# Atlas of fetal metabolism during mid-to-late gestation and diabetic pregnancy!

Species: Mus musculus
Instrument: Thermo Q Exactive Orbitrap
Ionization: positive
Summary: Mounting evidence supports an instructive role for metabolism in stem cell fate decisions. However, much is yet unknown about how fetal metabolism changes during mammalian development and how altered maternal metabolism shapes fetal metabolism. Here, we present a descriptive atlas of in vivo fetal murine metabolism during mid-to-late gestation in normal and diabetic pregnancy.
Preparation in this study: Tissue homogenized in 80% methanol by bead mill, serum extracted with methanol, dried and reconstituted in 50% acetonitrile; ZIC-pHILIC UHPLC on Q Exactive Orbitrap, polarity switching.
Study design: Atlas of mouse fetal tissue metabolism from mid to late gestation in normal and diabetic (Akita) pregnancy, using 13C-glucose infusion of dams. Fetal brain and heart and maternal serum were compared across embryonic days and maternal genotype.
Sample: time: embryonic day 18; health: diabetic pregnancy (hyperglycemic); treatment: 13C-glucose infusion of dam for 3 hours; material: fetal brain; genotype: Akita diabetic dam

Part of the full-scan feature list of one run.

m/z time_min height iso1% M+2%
116.0021 13.40 5.1e3 - -
212.0646 13.45 2.0e4 - -
198.9429 13.45 6.7e3 - -
432.8864 13.45 5.9e3 - -
140.9589 13.45 4.4e3 - -
274.1754 13.45 4.3e3 - -
250.1799 13.45 4.1e3 - -
212.1742 13.52 4.6e4 - -
277.0944 13.52 8.6e3 - -
104.0429 13.57 8.4e3 - -
199.0145 13.57 4.4e3 - -
203.0525 13.63 1.4e4 - -
194.0979 13.63 4.9e3 - -
226.1796 13.63 4.4e3 - -
206.1389 13.63 3.9e3 - -
290.9048 13.70 4.9e3 - -
198.0075 13.70 4.6e3 - -
261.1205 13.75 2.9e4 - -
274.9307 13.75 6.0e3 - -
313.9827 13.75 5.7e3 - -
709.6463 13.75 5.7e3 - -
115.0868 13.81 4.6e3 - -
193.0016 13.81 3.9e3 - -
421.3206 13.81 3.6e3 - -
257.9323 13.87 2.1e5 - -
274.9587 13.87 6.3e4 - -
262.8877 13.87 6.2e4 - -
279.9142 13.87 3.6e4 - -
284.8696 13.87 3.1e4 - -
360.9053 13.87 9.4e3 - -
306.8514 13.87 8.5e3 - -
320.9278 13.87 8.3e3 - -
325.8956 13.87 8.0e3 - -
366.9098 13.87 7.7e3 - -
300.8433 13.87 6.6e3 - -
325.8840 13.87 6.4e3 - -
303.9019 13.87 5.5e3 - -
278.8614 13.87 5.4e3 - -
212.1746 13.93 5.7e4 - -
344.9277 13.93 7.3e3 - -
